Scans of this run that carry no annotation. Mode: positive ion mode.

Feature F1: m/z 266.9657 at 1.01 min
tall [50-100%]: m/z 98.9885, 140.9967
medium [10-50%]: m/z 122.9857
short [0-10%]: m/z 112.9955, 119.0894, 136.0493, 137.0496, 159.0231, 187.0284

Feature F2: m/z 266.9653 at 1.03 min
tall [50-100%]: m/z 98.9892, 140.9983
medium [10-50%]: m/z 94.9971, 122.9849
short [0-10%]: m/z 80.9756, 110.0637, 138.0449, 149.0143, 158.0368, 159.0107, 168.9907, 219.1274

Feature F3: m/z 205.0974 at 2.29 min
tall [50-100%]: m/z 115.0587, 118.0693, 142.0696, 143.0747
medium [10-50%]: m/z 91.0602, 103.0558, 116.0615, 117.0605, 130.0677, 131.0708, 132.0836, 140.0524, 144.0818, 146.0629
short [0-10%]: m/z 82.0723, 90.0556, 92.0623, 93.0671, 105.0478, 119.0698, 120.0698, 128.0427, 128.0567, 134.0620, 139.0717, 145.0637, 147.0623, 170.0648

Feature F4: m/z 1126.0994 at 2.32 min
tall [50-100%]: m/z 188.0730, 205.0982
medium [10-50%]: m/z 189.0762, 206.1009, 922.0194
short [0-10%]: m/z 227.0793, 431.0168, 543.2372, 834.5480, 923.0596, 1024.4076

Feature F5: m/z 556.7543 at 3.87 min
tall [50-100%]: m/z 237.1256
medium [10-50%]: m/z 110.0755, 136.0784, 205.1146, 235.1183, 238.1239, 265.1192, 382.1827, 400.1541, 497.2072
short [0-10%]: m/z 84.0495, 86.0980, 87.0609, 101.0794, 129.0947, 138.1262, 184.0909, 186.1032, 239.1278, 247.0736, 257.1318, 266.1140, 267.1176, 285.1339, 328.1160, 400.1901, 499.2064, 529.2482

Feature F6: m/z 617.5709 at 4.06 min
tall [50-100%]: m/z 237.1351
medium [10-50%]: m/z 68.9830, 102.0579, 129.1114, 159.0972, 166.0543, 167.0609, 175.1078, 185.0614, 211.1093, 212.1203, 226.1115, 238.1389, 241.1271, 241.1576, 262.1333, 282.0258, 316.1117, 337.1724, 350.2214, 351.2292, 436.1994, 505.9323, 519.1530, 521.2831, 540.0233, 540.1970, 590.2538

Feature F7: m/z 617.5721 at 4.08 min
tall [50-100%]: m/z 159.0906, 175.1073, 237.1332
medium [10-50%]: m/z 102.0575, 110.0767, 129.1055, 160.0970, 164.1194, 166.0613, 167.0675, 175.0355, 186.1272, 187.1195, 209.1352, 213.1253, 220.1064, 238.1305, 240.1444, 245.0755, 316.0063, 350.2113, 351.2108, 372.2038, 447.1198, 532.8083, 566.2947, 585.2952, 587.2995

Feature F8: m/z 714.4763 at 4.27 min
tall [50-100%]: m/z 129.1053, 260.1050
medium [10-50%]: m/z 84.0499, 86.1014, 101.0748, 102.0598, 104.0573, 120.0869, 136.0777, 149.0763, 157.1000, 181.0982, 185.0945, 186.1235, 187.1447, 197.1279, 201.1245, 209.0947, 215.1400, 229.1168, 243.0792, 373.1920, 520.2515, 602.3436, 602.6820, 603.0080, 635.3694, 661.4064

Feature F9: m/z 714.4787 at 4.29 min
tall [50-100%]: m/z 129.1048, 260.1067
medium [10-50%]: m/z 86.1026, 102.0605, 104.0567, 110.0728, 143.1195, 149.0788, 157.1024, 183.1142, 187.1429, 201.1242, 209.0922, 211.1145, 215.1397, 229.1166, 243.0818, 243.1383, 261.1598, 304.1159, 344.1818, 373.1898, 510.8279, 520.2565, 602.3434, 602.6761, 619.3309, 661.4114

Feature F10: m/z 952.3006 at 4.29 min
tall [50-100%]: m/z 260.1061
medium [10-50%]: m/z 86.1011, 104.0552, 129.1061, 149.0757, 185.0958, 187.1443, 201.1276, 215.1396, 229.1163, 232.1134, 242.1503, 261.1091, 298.1772, 333.0631, 344.1922, 373.1912, 471.2456, 520.2538
short [0-10%]: m/z 87.0590, 186.1275, 197.1275, 243.1352, 244.0898, 262.1053, 358.1575, 401.1591, 572.2845

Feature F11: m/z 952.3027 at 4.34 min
tall [50-100%]: m/z 260.1090, 373.1879
medium [10-50%]: m/z 86.0936, 101.0742, 102.0585, 129.1049, 149.0753, 169.1362, 187.1490, 201.1254, 214.1567, 215.1399, 229.1185, 243.0797, 254.1614, 261.1203, 272.1620, 333.0623, 344.1800, 374.1960, 417.2141, 443.2457, 514.2478, 520.2586, 619.3270, 656.8767, 717.3982, 747.4223

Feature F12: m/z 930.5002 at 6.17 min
tall [50-100%]: m/z 516.3051
medium [10-50%]: m/z 104.1103, 120.0872, 184.0699, 457.2245, 517.3126, 518.3179
short [0-10%]: m/z 110.0753, 159.0917, 162.0420, 183.1220, 197.1326, 220.0551, 295.1386, 319.1100, 343.1728, 411.1964, 426.2266, 540.2981, 568.7782, 574.2303, 588.0884, 693.3864

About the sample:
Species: Mus musculus
Instrument: maXis 4G
Preparation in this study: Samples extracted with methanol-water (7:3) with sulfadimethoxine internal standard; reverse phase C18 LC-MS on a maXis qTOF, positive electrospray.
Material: blood
Extract: methanol-water (7:3)
Treatment: glycocholic acid gavage
Project: Bile acids gavage experiment
Tags: bile acids, mice
